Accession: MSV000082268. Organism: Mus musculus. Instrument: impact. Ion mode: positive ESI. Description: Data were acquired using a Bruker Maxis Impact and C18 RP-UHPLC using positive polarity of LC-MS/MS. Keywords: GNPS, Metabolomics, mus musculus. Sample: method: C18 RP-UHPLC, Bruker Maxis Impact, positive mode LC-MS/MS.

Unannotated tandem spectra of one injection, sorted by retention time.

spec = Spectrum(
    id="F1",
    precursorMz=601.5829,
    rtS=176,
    mz=[601.5840, 598.8328, 471.2987, 462.2402, 408.2378, 407.2346, 315.2076, 310.1807, 297.1960, 266.1646, 245.1314, 231.1274, 227.1602, 226.1583, 217.1370, 216.1368, 201.0900, 182.0834, 173.0942, 165.0564, 157.0992, 136.0773, 130.1064, 129.1033, 110.0723, 104.0536, 84.0816, 70.0662],
    intensity=[5, 3, 5, 4, 4, 17, 5, 9, 5, 8, 6, 7, 6, 41, 10, 18, 5, 4, 5, 4, 8, 7, 8, 100, 8, 4, 9, 4]
)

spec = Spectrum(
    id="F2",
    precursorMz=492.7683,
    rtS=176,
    mz=[456.2999, 407.2099, 379.2144, 367.1754, 366.1705, 357.2295, 348.1622, 340.2036, 275.1542, 269.1171, 244.1439, 228.1194, 227.1167, 213.1633, 209.1053, 202.1214, 201.1272, 185.1671, 185.0949, 182.0834, 165.0566, 157.0999, 136.0770, 115.0874, 112.0880, 86.0972, 72.0818, 70.0660],
    intensity=[30, 14, 16, 11, 53, 38, 9, 17, 15, 21, 41, 10, 100, 16, 9, 16, 10, 71, 29, 18, 22, 23, 73, 14, 18, 36, 28, 15]
)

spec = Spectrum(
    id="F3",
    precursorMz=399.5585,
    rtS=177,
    mz=[315.2073, 310.1806, 297.1960, 266.1645, 240.1381, 231.1273, 226.1585, 217.1374, 216.1371, 201.0896, 186.1304, 175.0921, 173.0939, 157.0995, 155.0926, 136.0769, 130.1061, 130.0511, 129.1034, 127.0873, 120.0819, 110.0722, 104.0542, 103.0547, 84.0819, 84.0452, 72.0815, 70.0660],
    intensity=[3, 9, 3, 6, 4, 13, 14, 5, 9, 3, 5, 3, 3, 3, 4, 3, 8, 4, 100, 3, 24, 16, 4, 4, 21, 3, 4, 8]
)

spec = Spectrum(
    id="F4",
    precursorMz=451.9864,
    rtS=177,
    mz=[416.2461, 407.2375, 377.2012, 314.1224, 310.1837, 266.1655, 231.1267, 226.1581, 217.1412, 203.0885, 186.1276, 175.0918, 173.1271, 173.0938, 155.0855, 147.1145, 141.1047, 136.0771, 130.1061, 129.1034, 127.0878, 120.0824, 110.0724, 104.0540, 102.0560, 84.0816, 84.0452, 70.0674],
    intensity=[5, 9, 6, 8, 17, 10, 22, 40, 8, 6, 6, 18, 6, 8, 17, 5, 5, 20, 7, 100, 12, 24, 30, 18, 7, 16, 11, 8]
)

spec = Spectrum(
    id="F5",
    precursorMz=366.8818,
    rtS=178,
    mz=[355.2037, 354.2176, 285.1461, 284.1430, 272.1795, 257.1509, 256.1486, 244.1686, 226.1575, 208.1096, 187.0895, 181.0990, 180.1157, 175.0923, 170.0621, 159.0936, 155.0828, 147.1144, 130.1049, 130.0876, 130.0668, 129.1033, 127.0877, 125.0721, 104.0547, 86.0971, 84.0818, 70.0659],
    intensity=[23, 13, 9, 58, 21, 8, 55, 38, 9, 9, 8, 14, 7, 9, 7, 46, 6, 15, 5, 12, 17, 100, 23, 28, 6, 7, 29, 12]
)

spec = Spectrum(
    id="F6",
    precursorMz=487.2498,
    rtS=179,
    mz=[408.2012, 407.1988, 404.2344, 391.1762, 390.1718, 387.2094, 369.1976, 310.1440, 293.1184, 292.1335, 247.1109, 245.1324, 240.1378, 239.1537, 226.1218, 198.1265, 182.0836, 181.0993, 165.0566, 147.0456, 137.0803, 136.0771, 129.1035, 120.0818, 119.0501, 115.0878, 91.0553, 70.0657],
    intensity=[3, 12, 5, 3, 12, 4, 3, 3, 7, 13, 3, 3, 7, 6, 11, 5, 7, 14, 5, 11, 10, 100, 14, 5, 8, 4, 4, 3]
)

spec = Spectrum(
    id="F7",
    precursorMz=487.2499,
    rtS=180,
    mz=[407.1982, 404.2349, 390.1716, 387.2094, 369.1976, 293.1184, 292.1331, 258.1640, 247.1111, 245.1315, 240.1378, 239.1535, 226.1220, 198.1262, 182.0833, 181.0995, 165.0565, 147.0457, 137.0801, 136.0771, 129.1033, 120.0818, 119.0501, 115.0878, 101.0718, 91.0551, 84.0453, 70.0657],
    intensity=[10, 6, 11, 4, 3, 7, 12, 3, 4, 3, 7, 7, 11, 5, 6, 14, 5, 10, 10, 100, 14, 5, 8, 4, 3, 5, 3, 4]
)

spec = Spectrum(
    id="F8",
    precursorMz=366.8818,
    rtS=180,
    mz=[355.2032, 354.2183, 285.1472, 284.1437, 272.1797, 257.1518, 256.1475, 244.1684, 226.1566, 209.0947, 208.1101, 187.0891, 181.0984, 170.0623, 160.0959, 159.0937, 147.1149, 136.0782, 130.0891, 130.0660, 129.1034, 127.0880, 125.0715, 104.0525, 86.0979, 84.0816, 84.0447, 70.0659],
    intensity=[22, 14, 7, 49, 20, 9, 50, 27, 9, 8, 11, 9, 10, 10, 7, 45, 18, 9, 9, 15, 100, 20, 28, 7, 10, 31, 7, 17]
)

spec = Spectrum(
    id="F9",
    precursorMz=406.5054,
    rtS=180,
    mz=[372.2023, 355.1790, 338.1503, 275.1541, 268.1441, 251.1173, 241.1385, 240.1382, 239.1544, 224.1792, 216.1006, 214.1942, 203.1426, 197.1670, 186.1300, 152.1450, 136.0775, 132.1030, 130.1062, 129.1035, 121.0853, 120.0819, 112.0879, 105.0672, 103.0548, 86.0971, 85.0843, 84.0816],
    intensity=[9, 11, 6, 8, 11, 8, 7, 9, 4, 5, 14, 6, 5, 13, 6, 8, 21, 15, 8, 100, 7, 70, 5, 6, 5, 29, 5, 73]
)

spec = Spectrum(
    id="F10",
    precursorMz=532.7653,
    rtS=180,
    mz=[519.3189, 326.1835, 292.1338, 251.1552, 242.1516, 231.1276, 226.1588, 226.1220, 225.1246, 217.0855, 216.0998, 213.1634, 205.1004, 203.0886, 188.0747, 185.1674, 175.0917, 167.0834, 157.0819, 156.0786, 131.1185, 130.0504, 129.1037, 120.0816, 110.0725, 86.0969, 84.0830, 70.0656],
    intensity=[7, 8, 16, 8, 17, 10, 8, 13, 9, 7, 8, 8, 20, 9, 14, 39, 15, 9, 10, 100, 23, 10, 41, 9, 80, 58, 9, 17]
)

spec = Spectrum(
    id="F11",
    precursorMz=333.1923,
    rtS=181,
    mz=[263.1427, 251.1544, 244.1319, 235.1241, 234.1277, 226.1213, 226.0862, 224.1799, 223.1585, 209.0947, 207.1495, 198.0901, 181.0635, 176.1206, 166.0635, 154.0976, 139.0517, 130.1068, 129.1032, 120.0816, 111.0752, 110.0724, 101.0711, 86.0971, 84.0816, 84.0457, 83.0614, 70.0662],
    intensity=[26, 5, 9, 7, 6, 16, 8, 6, 5, 7, 6, 14, 12, 36, 13, 7, 5, 5, 65, 19, 6, 100, 4, 28, 21, 18, 8, 16]
)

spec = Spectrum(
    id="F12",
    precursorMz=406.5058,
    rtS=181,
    mz=[372.2041, 355.1785, 338.1533, 275.1544, 268.1438, 251.1177, 242.1888, 241.1369, 240.1390, 216.1007, 197.1671, 186.1294, 171.1153, 152.1454, 136.0770, 132.1038, 130.1055, 129.1033, 121.0850, 120.0819, 115.0871, 112.0880, 110.0719, 105.0668, 101.0718, 86.0975, 84.0818, 70.0658],
    intensity=[7, 9, 6, 10, 12, 7, 5, 7, 13, 13, 14, 6, 5, 8, 24, 11, 9, 100, 9, 86, 5, 8, 6, 6, 6, 34, 74, 5]
)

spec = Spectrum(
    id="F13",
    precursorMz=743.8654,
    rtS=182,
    mz=[743.8647, 693.3137, 643.3398, 587.7945, 587.2939, 586.7929, 586.2909, 537.7661, 481.2422, 480.7425, 477.2350, 422.2474, 413.2109, 363.1918, 316.1539, 309.1600, 288.1606, 213.1087, 212.1059, 203.0689, 195.0786, 184.1101, 183.1511, 175.0737, 167.0836, 147.1144, 129.1046, 86.0971],
    intensity=[12, 8, 6, 6, 24, 65, 87, 8, 16, 29, 11, 7, 6, 8, 17, 8, 6, 10, 100, 23, 7, 24, 13, 6, 13, 7, 8, 21]
)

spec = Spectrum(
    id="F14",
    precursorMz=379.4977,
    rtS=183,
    mz=[292.1710, 270.1966, 257.1326, 254.1721, 253.1698, 242.1906, 226.1222, 225.1745, 211.1478, 210.1625, 195.1161, 193.1364, 185.1050, 183.1516, 152.1454, 148.0622, 138.1299, 136.0774, 130.1066, 130.0516, 129.1035, 115.0882, 112.0878, 102.0560, 86.0975, 84.0817, 84.0454, 70.0660],
    intensity=[7, 25, 8, 15, 84, 9, 8, 19, 9, 8, 6, 13, 16, 8, 6, 19, 9, 42, 8, 43, 100, 20, 7, 13, 28, 47, 39, 18]
)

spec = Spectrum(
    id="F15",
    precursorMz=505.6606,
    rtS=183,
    mz=[501.3601, 466.3243, 465.8228, 401.7726, 400.3090, 367.2596, 320.2431, 292.1719, 270.1967, 253.1699, 242.1902, 226.1217, 198.1266, 197.1305, 193.1348, 183.1517, 148.0622, 136.0762, 130.0521, 129.1035, 120.0820, 115.0875, 110.0721, 102.0564, 86.0975, 84.0817, 84.0452, 70.0670],
    intensity=[12, 10, 16, 11, 22, 11, 9, 11, 21, 62, 14, 35, 17, 12, 11, 12, 41, 39, 22, 100, 11, 28, 10, 13, 33, 28, 18, 15]
)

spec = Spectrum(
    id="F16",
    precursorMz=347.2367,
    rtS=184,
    mz=[292.1708, 270.1973, 257.1328, 254.1722, 253.1701, 247.1475, 242.1922, 228.1738, 225.1741, 211.1484, 210.1626, 205.1367, 202.1251, 197.1321, 193.1365, 185.1061, 183.1521, 138.1292, 136.0775, 132.1033, 130.1073, 129.1037, 115.0877, 112.0876, 86.0975, 84.0819, 84.0456, 70.0659],
    intensity=[5, 27, 7, 14, 82, 5, 6, 6, 21, 10, 9, 6, 5, 6, 11, 14, 11, 9, 45, 10, 7, 100, 10, 8, 28, 48, 13, 15]
)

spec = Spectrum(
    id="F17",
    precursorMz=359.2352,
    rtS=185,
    mz=[325.1795, 283.1705, 279.1738, 255.1743, 253.1698, 245.1889, 228.1633, 201.1451, 200.1427, 184.1174, 183.1156, 182.1549, 171.1154, 166.0880, 156.1235, 155.1203, 141.1037, 138.0929, 132.1033, 129.1043, 124.0411, 120.0818, 113.1082, 110.0247, 98.0244, 87.0562, 86.0974, 84.0817],
    intensity=[10, 5, 6, 4, 4, 7, 4, 9, 100, 4, 55, 3, 9, 20, 7, 87, 53, 20, 21, 10, 4, 3, 9, 9, 8, 7, 56, 5]
)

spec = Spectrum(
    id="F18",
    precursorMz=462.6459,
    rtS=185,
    mz=[401.7760, 400.3092, 398.2950, 376.2601, 367.2616, 357.2213, 355.2877, 340.1929, 320.2434, 292.1711, 270.1968, 254.1718, 253.1700, 243.1380, 242.1905, 226.1224, 225.1743, 197.1316, 193.1361, 185.1067, 183.1525, 136.0775, 132.1036, 129.1038, 115.0873, 86.0974, 84.0818, 70.0660],
    intensity=[9, 24, 8, 10, 8, 8, 8, 24, 9, 10, 25, 10, 70, 8, 9, 12, 13, 9, 12, 9, 8, 28, 11, 100, 12, 19, 30, 14]
)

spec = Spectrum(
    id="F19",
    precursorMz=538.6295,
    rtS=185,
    mz=[528.7919, 528.2922, 497.2526, 480.2307, 396.2669, 327.1397, 299.2141, 299.1451, 282.1868, 281.2030, 271.2178, 233.1324, 226.1215, 218.1167, 201.0903, 200.1418, 200.1069, 183.1523, 155.1207, 136.0769, 129.1041, 120.0822, 110.0728, 101.0715, 86.0979, 84.0819, 84.0455, 70.0660],
    intensity=[14, 22, 24, 21, 14, 26, 47, 52, 14, 24, 16, 22, 14, 13, 43, 19, 38, 39, 15, 100, 87, 13, 13, 21, 17, 32, 13, 26]
)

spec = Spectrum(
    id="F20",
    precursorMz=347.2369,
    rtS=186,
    mz=[292.1710, 270.1973, 257.1333, 254.1723, 253.1706, 247.1485, 242.1927, 228.1751, 225.1748, 211.1477, 210.1634, 205.1375, 197.1320, 193.1366, 185.1060, 183.1524, 138.1296, 136.0773, 132.1030, 130.1064, 129.1039, 119.0505, 115.0881, 112.0881, 86.0975, 84.0821, 84.0455, 70.0661],
    intensity=[5, 24, 6, 12, 84, 4, 7, 5, 24, 10, 10, 6, 7, 10, 15, 10, 10, 49, 10, 8, 100, 5, 14, 9, 30, 52, 15, 20]
)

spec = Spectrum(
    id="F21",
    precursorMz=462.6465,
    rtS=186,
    mz=[401.7742, 400.3109, 392.7699, 387.7764, 376.2605, 340.1918, 320.2436, 292.1702, 270.1971, 254.1718, 253.1707, 243.1381, 242.1909, 226.1228, 225.1746, 211.1475, 197.1314, 193.1371, 185.1048, 183.1512, 136.0776, 132.1034, 130.1070, 129.1040, 115.0883, 86.0973, 84.0819, 70.0667],
    intensity=[7, 20, 7, 7, 8, 19, 7, 10, 24, 11, 70, 7, 8, 11, 10, 7, 8, 12, 8, 7, 31, 12, 7, 100, 15, 20, 31, 11]
)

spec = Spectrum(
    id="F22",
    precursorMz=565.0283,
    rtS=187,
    mz=[479.9789, 479.7283, 479.4781, 455.2310, 326.1875, 281.1290, 269.1661, 255.1126, 243.1384, 240.1378, 227.1174, 225.1260, 216.1462, 215.1426, 212.1061, 197.1316, 184.1115, 170.1202, 167.0840, 157.0807, 156.0789, 129.1040, 129.0672, 110.0727, 102.0561, 86.0974, 84.0819, 70.0663],
    intensity=[3, 4, 5, 8, 7, 4, 4, 4, 20, 3, 5, 4, 11, 79, 7, 19, 4, 5, 8, 7, 100, 14, 7, 48, 8, 14, 4, 8]
)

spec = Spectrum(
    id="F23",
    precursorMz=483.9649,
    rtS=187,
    mz=[482.2748, 481.2706, 439.7536, 407.2349, 310.1822, 266.1650, 260.1653, 240.1389, 231.1262, 226.1588, 217.1378, 216.1368, 169.0997, 157.0999, 147.0787, 141.1043, 136.0774, 130.1074, 130.0518, 129.1037, 120.0824, 110.0731, 104.0539, 86.0972, 84.0818, 84.0453, 72.0818, 70.0662],
    intensity=[5, 18, 4, 5, 7, 4, 3, 7, 7, 17, 5, 7, 6, 3, 14, 3, 7, 6, 17, 100, 5, 9, 3, 6, 14, 4, 3, 4]
)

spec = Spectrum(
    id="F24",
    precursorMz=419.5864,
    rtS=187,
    mz=[400.2673, 373.7422, 355.1692, 339.2132, 325.2186, 323.1497, 266.1302, 231.1267, 226.1227, 217.1402, 214.1962, 209.0956, 198.1266, 197.1674, 172.1183, 155.0937, 136.0767, 132.1040, 129.1037, 120.0813, 115.0874, 110.0725, 102.0566, 86.0974, 84.0819, 84.0457, 72.0815, 70.0664],
    intensity=[15, 17, 15, 12, 22, 21, 32, 41, 65, 22, 12, 27, 14, 25, 16, 21, 19, 35, 100, 14, 26, 55, 21, 75, 44, 21, 14, 12]
)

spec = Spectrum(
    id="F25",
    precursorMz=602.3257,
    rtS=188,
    mz=[471.2285, 443.2334, 426.2065, 359.1418, 358.1421, 341.1161, 340.1328, 339.1725, 324.0891, 323.1039, 322.1443, 294.1505, 245.1912, 245.0995, 244.0972, 228.1378, 227.0709, 226.0861, 216.1016, 200.1428, 199.0745, 183.1160, 171.0793, 157.0629, 129.1037, 102.0566, 87.0565, 86.0975],
    intensity=[18, 6, 6, 14, 69, 16, 6, 7, 9, 7, 8, 8, 6, 12, 100, 19, 11, 21, 40, 38, 14, 6, 6, 6, 9, 7, 8, 7]
)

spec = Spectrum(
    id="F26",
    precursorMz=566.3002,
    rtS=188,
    mz=[493.2539, 492.7538, 484.2131, 470.2423, 444.2516, 373.1814, 356.1599, 343.2032, 243.1414, 242.1548, 240.1387, 239.1540, 239.1075, 226.1232, 216.1422, 215.1430, 197.1316, 193.0993, 182.0838, 165.0572, 156.0792, 136.0775, 131.1205, 129.1039, 110.0726, 86.0974, 84.0824, 70.0663],
    intensity=[18, 30, 27, 27, 18, 38, 24, 23, 20, 23, 42, 31, 28, 28, 18, 82, 28, 18, 63, 34, 100, 89, 23, 79, 66, 61, 27, 24]
)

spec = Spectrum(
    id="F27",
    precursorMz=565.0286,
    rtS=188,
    mz=[484.2113, 470.2433, 453.2184, 444.2538, 373.1813, 356.1625, 263.1438, 242.1523, 240.1382, 239.1540, 239.1067, 226.1231, 216.1418, 215.1427, 198.1288, 197.1320, 182.0844, 165.0571, 156.0794, 136.0769, 131.1194, 129.1040, 115.0884, 110.0729, 102.0561, 86.0976, 84.0821, 70.0661],
    intensity=[20, 21, 21, 18, 35, 25, 68, 22, 39, 27, 22, 36, 20, 88, 18, 39, 53, 28, 55, 80, 21, 100, 20, 56, 17, 58, 30, 25]
)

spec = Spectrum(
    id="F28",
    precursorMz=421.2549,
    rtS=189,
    mz=[412.3118, 408.2402, 369.2690, 341.2717, 325.2156, 323.1508, 270.1960, 266.1292, 254.1707, 253.1711, 249.1021, 231.1290, 227.1062, 226.1221, 169.1365, 136.0776, 132.1037, 129.1040, 120.0831, 115.0880, 110.0726, 102.0573, 101.0731, 86.0979, 84.0817, 84.0459, 72.0828, 70.0664],
    intensity=[18, 17, 16, 23, 17, 14, 42, 27, 13, 76, 18, 44, 16, 19, 24, 41, 28, 73, 30, 20, 100, 21, 16, 69, 27, 22, 14, 32]
)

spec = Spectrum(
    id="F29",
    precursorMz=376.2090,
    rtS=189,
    mz=[364.1824, 354.1835, 337.1573, 263.1438, 251.1548, 244.1344, 235.1236, 231.1255, 226.1233, 209.0962, 198.0907, 197.1323, 196.0995, 181.0653, 179.0734, 176.1211, 166.0642, 136.0778, 129.1040, 120.0827, 111.0753, 110.0730, 102.0569, 101.0725, 86.0976, 84.0821, 84.0455, 70.0663],
    intensity=[8, 8, 9, 55, 13, 12, 11, 9, 21, 13, 8, 37, 17, 11, 11, 26, 16, 21, 73, 41, 8, 100, 8, 8, 53, 24, 42, 24]
)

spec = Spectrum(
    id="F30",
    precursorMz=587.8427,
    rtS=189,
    mz=[583.0134, 550.3246, 549.9906, 549.6559, 519.3251, 506.9757, 491.3283, 488.8101, 431.9375, 422.2715, 382.2626, 355.1685, 251.1602, 244.0973, 231.1282, 229.1231, 228.1384, 226.1230, 226.0859, 216.1020, 198.1266, 183.1163, 173.1304, 129.1040, 115.0881, 110.0724, 102.0564, 86.0976],
    intensity=[35, 53, 92, 86, 90, 39, 39, 46, 50, 41, 31, 90, 37, 35, 69, 40, 34, 100, 33, 33, 40, 32, 33, 51, 38, 52, 43, 58]
)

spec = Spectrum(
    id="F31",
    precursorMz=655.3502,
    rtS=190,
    mz=[655.3536, 427.2644, 338.1874, 252.1573, 251.1541, 245.1157, 244.1362, 243.1391, 234.1287, 229.1051, 225.1021, 223.1603, 201.1091, 197.1313, 178.1384, 166.0640, 153.1046, 136.0769, 132.1047, 132.0784, 130.0546, 129.1029, 110.0727, 102.0562, 101.0716, 86.0975, 84.0455, 70.0667],
    intensity=[15, 26, 18, 20, 100, 13, 25, 44, 28, 18, 13, 47, 20, 20, 14, 36, 18, 14, 29, 20, 13, 61, 45, 28, 16, 44, 24, 14]
)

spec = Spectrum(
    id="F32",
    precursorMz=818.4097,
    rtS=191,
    mz=[818.4098, 800.3981, 671.3528, 623.2870, 622.2842, 604.2736, 570.3038, 542.3082, 495.2451, 494.2424, 493.2393, 476.2310, 475.2284, 457.2173, 423.2324, 396.1845, 378.1736, 346.1832, 328.1738, 327.1805, 326.1777, 249.1146, 245.1333, 221.1327, 217.1378, 197.1321, 169.1365, 120.0826],
    intensity=[100, 3, 8, 5, 14, 3, 8, 5, 4, 23, 89, 4, 14, 6, 7, 9, 4, 14, 5, 6, 33, 20, 21, 4, 15, 20, 17, 6]
)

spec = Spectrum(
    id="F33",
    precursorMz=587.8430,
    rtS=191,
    mz=[583.0144, 582.6797, 550.3263, 549.9906, 549.6577, 520.3257, 519.3251, 506.9766, 491.3306, 488.8104, 464.2898, 454.2376, 431.9378, 422.2721, 382.2651, 355.1689, 294.1502, 251.1602, 244.0974, 231.1283, 229.1225, 228.1378, 226.1231, 198.1274, 115.0883, 110.0729, 102.0566, 86.0978],
    intensity=[38, 43, 50, 88, 96, 34, 100, 43, 38, 40, 32, 33, 44, 48, 32, 100, 36, 46, 46, 71, 35, 34, 98, 35, 34, 60, 47, 68]
)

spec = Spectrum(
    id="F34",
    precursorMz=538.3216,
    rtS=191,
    mz=[504.3031, 503.8018, 495.3131, 472.7782, 440.2614, 439.7574, 427.2624, 363.2099, 339.2094, 311.2116, 260.1653, 240.1391, 235.1115, 207.1170, 200.1433, 169.1001, 148.0813, 147.0790, 141.1044, 136.0779, 131.0557, 130.1068, 130.0517, 129.1041, 101.0726, 86.0979, 84.0825, 84.0458],
    intensity=[5, 6, 6, 4, 4, 6, 5, 4, 5, 4, 14, 11, 5, 14, 22, 7, 4, 55, 4, 38, 4, 6, 49, 100, 9, 22, 9, 11]
)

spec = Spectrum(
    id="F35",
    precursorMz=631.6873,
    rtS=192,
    mz=[631.6865, 623.3311, 593.9907, 506.9523, 495.2328, 449.2617, 448.7608, 425.1983, 424.1948, 374.2163, 315.1728, 299.1448, 262.1308, 261.1284, 240.1379, 234.1369, 233.1330, 211.1483, 200.1433, 183.1520, 169.1003, 147.0788, 141.1038, 136.0776, 130.0524, 129.1044, 86.0976, 70.0668],
    intensity=[7, 7, 7, 6, 17, 7, 18, 10, 34, 6, 7, 8, 13, 77, 12, 15, 100, 23, 12, 21, 11, 11, 6, 56, 7, 47, 9, 12]
)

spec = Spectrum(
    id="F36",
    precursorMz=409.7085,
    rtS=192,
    mz=[378.1718, 328.1718, 327.1761, 326.1784, 249.1140, 245.1334, 227.1080, 217.1377, 209.0954, 198.1351, 197.1324, 181.1003, 170.1393, 170.0464, 169.1363, 159.0932, 148.0621, 136.0779, 130.0527, 129.1046, 121.0860, 120.0827, 110.0729, 102.0570, 86.0979, 84.0824, 84.0457, 70.0667],
    intensity=[7, 6, 6, 36, 8, 7, 8, 16, 6, 5, 50, 10, 10, 6, 100, 5, 36, 12, 19, 23, 8, 66, 6, 10, 9, 10, 11, 16]
)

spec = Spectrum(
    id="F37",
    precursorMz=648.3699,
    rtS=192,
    mz=[648.3698, 630.3591, 517.2725, 499.2620, 433.2743, 416.2225, 415.2641, 399.2119, 398.2119, 388.2276, 370.2167, 304.1393, 303.1361, 302.1776, 286.1222, 285.1252, 284.1660, 268.0979, 233.1544, 217.1049, 216.1023, 215.1434, 201.1274, 199.0752, 188.1065, 181.0641, 173.1319, 105.0674],
    intensity=[12, 9, 17, 11, 7, 12, 13, 8, 33, 8, 11, 11, 77, 19, 13, 92, 7, 12, 36, 10, 100, 14, 16, 12, 8, 11, 14, 20]
)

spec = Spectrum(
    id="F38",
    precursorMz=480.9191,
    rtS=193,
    mz=[354.1879, 245.1330, 245.0813, 244.1339, 244.0989, 242.1547, 235.1224, 226.1230, 217.1377, 217.0862, 215.1433, 201.0901, 199.0758, 197.1333, 181.0643, 176.1212, 147.0787, 136.0775, 131.1199, 130.0516, 129.1040, 120.0832, 110.0727, 102.0563, 101.0722, 86.0978, 84.0457, 70.0666],
    intensity=[14, 28, 66, 16, 16, 15, 23, 16, 71, 100, 14, 14, 22, 13, 41, 14, 34, 30, 14, 77, 64, 24, 71, 20, 16, 32, 38, 15]
)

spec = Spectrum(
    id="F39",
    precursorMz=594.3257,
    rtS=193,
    mz=[594.3261, 447.2708, 424.2160, 419.2741, 335.1861, 334.1829, 306.1885, 289.1609, 277.1600, 262.1541, 261.1496, 250.1684, 249.1643, 233.1328, 221.0964, 193.1010, 171.1160, 148.0629, 137.0811, 136.0778, 129.1031, 86.0976],
    intensity=[3, 4, 2, 6, 5, 31, 3, 2, 6, 3, 21, 2, 14, 2, 6, 5, 6, 6, 9, 100, 3, 7]
)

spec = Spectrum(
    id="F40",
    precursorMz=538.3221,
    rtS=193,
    mz=[476.2847, 427.2634, 316.1716, 245.1344, 244.1344, 242.1538, 235.1222, 219.1380, 217.1380, 217.0862, 211.1481, 203.0892, 200.1428, 183.1529, 175.0935, 173.1316, 147.0785, 136.0776, 132.1040, 131.1206, 130.0520, 129.1044, 120.0811, 110.0726, 101.0719, 86.0979, 84.0460, 70.0666],
    intensity=[21, 36, 16, 29, 17, 21, 19, 34, 33, 15, 21, 18, 15, 16, 20, 24, 37, 41, 34, 34, 33, 100, 17, 23, 28, 66, 26, 17]
)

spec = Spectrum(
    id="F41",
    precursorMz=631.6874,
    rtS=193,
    mz=[521.2859, 520.2855, 495.2369, 452.2978, 424.1936, 384.1986, 339.2116, 324.2271, 310.1465, 308.1798, 293.1190, 292.1362, 261.1290, 247.1105, 242.1571, 240.1362, 233.1336, 212.1537, 211.1482, 200.1434, 185.0959, 183.1523, 136.0778, 129.1041, 101.0710, 86.0990, 84.0812, 70.0656],
    intensity=[16, 46, 11, 17, 25, 19, 52, 14, 54, 12, 52, 62, 47, 13, 21, 19, 69, 11, 100, 14, 11, 90, 59, 48, 12, 16, 13, 17]
)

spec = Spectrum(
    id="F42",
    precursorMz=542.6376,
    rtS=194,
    mz=[525.8020, 494.2824, 490.2806, 476.7836, 476.2831, 427.2643, 364.1829, 357.1855, 316.1708, 245.1334, 244.1334, 242.1543, 235.1237, 226.1223, 225.1271, 219.1376, 217.1373, 212.1064, 173.1310, 136.0781, 132.1039, 131.1196, 129.1044, 120.0827, 110.0731, 101.0725, 86.0980, 84.0457],
    intensity=[27, 27, 23, 21, 33, 28, 23, 22, 37, 52, 27, 44, 28, 24, 20, 73, 71, 20, 42, 27, 100, 56, 53, 25, 49, 50, 100, 52]
)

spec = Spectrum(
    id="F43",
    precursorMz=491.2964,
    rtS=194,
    mz=[235.1484, 230.1619, 229.1591, 183.1520, 137.0815, 136.0778, 129.1044, 120.0820, 70.0664],
    intensity=[17, 13, 100, 3, 4, 54, 6, 2, 9]
)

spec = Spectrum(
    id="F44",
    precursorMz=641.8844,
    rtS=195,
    mz=[631.3583, 503.2552, 416.2237, 398.2108, 303.1360, 302.1775, 246.1372, 245.1368, 244.1341, 228.1375, 227.1061, 217.1412, 216.1386, 216.1024, 201.1258, 198.1270, 174.1375, 173.1318, 148.0826, 147.0786, 136.0773, 130.0512, 129.1036, 86.0974, 70.0666],
    intensity=[3, 3, 3, 2, 3, 5, 2, 14, 100, 2, 7, 2, 4, 6, 8, 2, 2, 16, 3, 25, 4, 4, 7, 4, 3]
)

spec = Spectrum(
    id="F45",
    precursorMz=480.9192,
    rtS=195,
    mz=[376.2418, 326.7069, 312.1981, 251.1527, 233.1578, 231.1267, 226.1587, 217.1389, 217.0862, 199.1116, 197.1286, 183.1528, 183.1146, 182.1333, 171.1152, 166.0900, 143.1201, 136.0787, 132.1038, 130.0507, 129.1042, 120.0827, 112.0889, 110.0722, 86.0978, 84.0815, 84.0464, 70.0664],
    intensity=[16, 13, 9, 10, 9, 16, 14, 15, 23, 8, 9, 16, 9, 10, 9, 12, 10, 30, 12, 13, 100, 39, 10, 43, 36, 29, 12, 26]
)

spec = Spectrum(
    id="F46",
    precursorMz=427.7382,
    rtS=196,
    mz=[405.2513, 404.2485, 387.2231, 286.1767, 285.1730, 268.1457, 257.1776, 243.1398, 242.1545, 240.1502, 226.1207, 197.1321, 181.1013, 174.1383, 157.1106, 140.0839, 137.0813, 136.0775, 132.1047, 129.1042, 120.0829, 119.0511, 115.0887, 112.0888, 110.0730, 101.0727, 86.0977, 84.0463],
    intensity=[15, 58, 8, 6, 45, 17, 27, 6, 7, 27, 5, 9, 4, 7, 32, 6, 9, 100, 11, 7, 40, 11, 5, 14, 4, 6, 13, 14]
)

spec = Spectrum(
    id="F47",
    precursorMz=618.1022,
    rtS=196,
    mz=[558.0293, 549.2543, 540.0159, 530.3033, 524.3288, 477.9990, 425.2597, 356.2013, 354.2208, 323.6595, 243.1470, 240.1396, 239.1541, 233.1328, 226.1227, 216.1376, 216.1024, 201.1275, 198.1277, 197.1318, 174.1345, 173.1314, 169.1365, 136.0778, 129.1039, 115.0882, 86.0976, 70.0661],
    intensity=[9, 10, 26, 12, 16, 12, 27, 11, 25, 11, 8, 12, 9, 14, 52, 17, 19, 27, 22, 10, 9, 100, 19, 12, 40, 16, 22, 15]
)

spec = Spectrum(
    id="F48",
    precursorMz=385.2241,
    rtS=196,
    mz=[369.2049, 258.1637, 241.1381, 240.1404, 239.1563, 222.1294, 211.1405, 185.1358, 181.1000, 159.0954, 157.1361, 155.1190, 152.1095, 147.0472, 137.0815, 136.0773, 132.1024, 129.1044, 121.0854, 120.0826, 119.0507, 112.0892, 110.0996, 107.0512, 91.0559, 86.0977, 84.0824],
    intensity=[5, 9, 5, 11, 10, 6, 4, 4, 9, 4, 6, 4, 4, 19, 6, 100, 5, 44, 7, 18, 11, 4, 4, 7, 10, 7, 9]
)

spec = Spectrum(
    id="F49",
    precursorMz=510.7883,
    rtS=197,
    mz=[437.2439, 436.2396, 408.2461, 355.1679, 323.1516, 305.1422, 266.1304, 240.1408, 227.1115, 226.1223, 201.1265, 183.1528, 167.1000, 159.0959, 155.0891, 148.0632, 143.1209, 136.0777, 129.1041, 121.0854, 120.0825, 115.0872, 110.0734, 102.0578, 86.0983, 84.0812, 84.0464, 70.0658],
    intensity=[17, 80, 35, 22, 32, 16, 53, 17, 15, 26, 19, 13, 14, 17, 17, 23, 14, 51, 87, 21, 100, 17, 55, 27, 43, 16, 19, 15]
)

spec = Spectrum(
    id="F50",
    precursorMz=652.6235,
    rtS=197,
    mz=[644.3922, 643.3904, 632.8903, 632.3870, 627.3600, 530.3041, 524.3299, 512.2946, 497.2583, 480.2317, 425.2607, 370.7265, 354.2216, 303.1369, 226.1230, 216.1389, 216.1024, 198.1282, 197.1325, 183.1533, 169.1371, 147.0791, 130.0521, 129.1045, 115.0885, 105.0672, 84.0457, 70.0666],
    intensity=[13, 40, 13, 17, 13, 34, 19, 13, 14, 15, 27, 19, 33, 15, 49, 34, 40, 19, 13, 17, 19, 100, 92, 46, 13, 15, 12, 19]
)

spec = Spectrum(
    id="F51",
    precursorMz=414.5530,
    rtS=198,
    mz=[400.2071, 354.1862, 264.1472, 263.1443, 251.1556, 244.1352, 235.1224, 226.1226, 217.0863, 215.1418, 199.0757, 197.1321, 181.0649, 176.1220, 166.0653, 157.0632, 154.0527, 139.0533, 136.0412, 129.1047, 120.0829, 110.0729, 102.0566, 88.0404, 86.0979, 84.0825, 84.0458, 70.0661],
    intensity=[14, 13, 16, 97, 18, 17, 20, 27, 45, 15, 15, 21, 38, 29, 16, 17, 14, 22, 25, 78, 19, 100, 20, 16, 40, 19, 31, 15]
)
